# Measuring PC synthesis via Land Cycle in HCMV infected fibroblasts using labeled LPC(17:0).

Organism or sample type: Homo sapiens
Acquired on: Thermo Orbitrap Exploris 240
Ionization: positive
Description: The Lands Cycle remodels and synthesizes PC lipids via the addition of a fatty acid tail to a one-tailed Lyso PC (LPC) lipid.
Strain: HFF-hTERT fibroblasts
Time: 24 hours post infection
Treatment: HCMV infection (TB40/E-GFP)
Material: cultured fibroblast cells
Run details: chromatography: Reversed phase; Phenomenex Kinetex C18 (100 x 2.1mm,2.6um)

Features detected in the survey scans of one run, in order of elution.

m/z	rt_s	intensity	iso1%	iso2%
536.540	622	2.7e5	41	-
541.495	622	1.7e5	35	-
620.634	622	7.2e4	49	-
1054.780	622	6.4e4	46	-
503.480	623	1.4e5	42	-
750.660	623	1.2e5	47	-
834.754	623	6.3e4	-	-
479.519	624	4.0e5	35	-
501.501	624	2.1e5	37	-
1068.348	624	1.3e5	79	78
1030.780	624	1.1e5	67	-
557.529	624	7.5e4	57	-
496.545	625	1.5e5	29	-
724.527	625	1.5e5	39	-
989.783	625	1.0e5	151	-
574.556	625	8.3e4	59	-
752.558	626	1.0e5	54	-
1475.992	627	6.4e4	84	-
738.660	628	2.3e5	50	-
822.754	628	1.8e5	50	-
655.566	628	1.2e5	49	-
1471.037	628	9.1e4	94	-
750.543	628	9.1e4	-	-
743.616	628	6.7e4	49	-
562.556	628	6.2e4	39	-
812.654	629	1.5e5	66	-
896.748	629	1.1e5	74	-
795.628	629	7.0e4	-	-
1056.796	629	6.1e4	68	-
766.764	631	7.7e4	56	-
722.738	632	1.3e5	70	-
842.707	632	6.4e4	56	-
545.469	632	6.2e4	39	-
628.587	632	6.0e4	-	-
712.681	632	5.8e4	58	-
608.634	632	1.6e5	37	-
209.117	633	4.4e5	-	-
681.581	633	1.9e5	46	-
776.676	633	1.0e5	49	-
1451.992	633	9.4e4	-	-
517.495	634	8.9e4	-	-
734.738	636	1.0e5	45	-
914.779	636	6.8e4	-	-
716.728	636	5.8e4	-	-
634.649	636	3.9e5	42	13
838.785	636	3.6e5	-	-
660.569	636	2.4e5	39	25
759.647	636	1.6e5	45	-
1447.037	636	1.5e5	90	39
744.663	636	1.4e5	-	-
665.524	636	1.1e5	40	-
1026.792	636	1.1e5	128	-
571.485	636	8.6e4	-	-
1452.996	636	7.5e4	-	-
620.634	636	6.7e4	-	-
592.602	636	5.7e4	-	-
764.675	637	4.8e5	47	14
769.631	637	1.1e5	54	-
632.634	637	7.5e4	55	-
848.769	638	3.0e5	50	-
834.754	638	5.8e4	42	-
837.772	639	1.2e5	-	-
772.681	639	8.5e4	53	-
1473.053	641	1.0e5	75	-
868.722	641	8.2e4	57	-
1142.367	641	8.2e4	94	-
832.811	641	5.8e4	-	-
521.529	642	4.9e5	33	-
538.556	642	3.2e5	41	-
752.675	642	3.0e5	49	-
543.511	642	2.8e5	34	-
836.769	642	2.1e5	-	-
622.649	642	8.6e4	49	-
757.631	642	7.9e4	55	-
1478.009	642	6.9e4	85	-
1145.365	642	6.1e4	-	-
576.571	643	2.8e5	33	-
559.545	643	2.0e5	41	-
780.780	643	1.0e5	69	-
581.527	643	8.8e4	60	-
731.691	643	8.7e4	-	-
660.665	643	7.0e4	-	-
736.754	644	2.1e5	50	-
838.785	645	6.4e5	59	16
759.646	645	2.7e5	65	20
796.738	645	1.2e5	-	-
902.852	646	5.8e4	-	-
795.646	646	1.0e5	51	-
740.676	647	3.6e5	53	16
790.691	647	3.5e5	49	15
824.769	647	2.9e5	62	17
874.785	647	2.2e5	73	-
745.631	647	8.5e4	48	-
916.795	647	6.5e4	-	-
1063.801	648	1.0e5	178	-
748.753	648	6.4e4	45	-
922.771	650	6.0e4	-	-
778.691	651	5.4e5	47	10
862.785	651	3.8e5	52	13
569.527	651	1.7e5	42	-
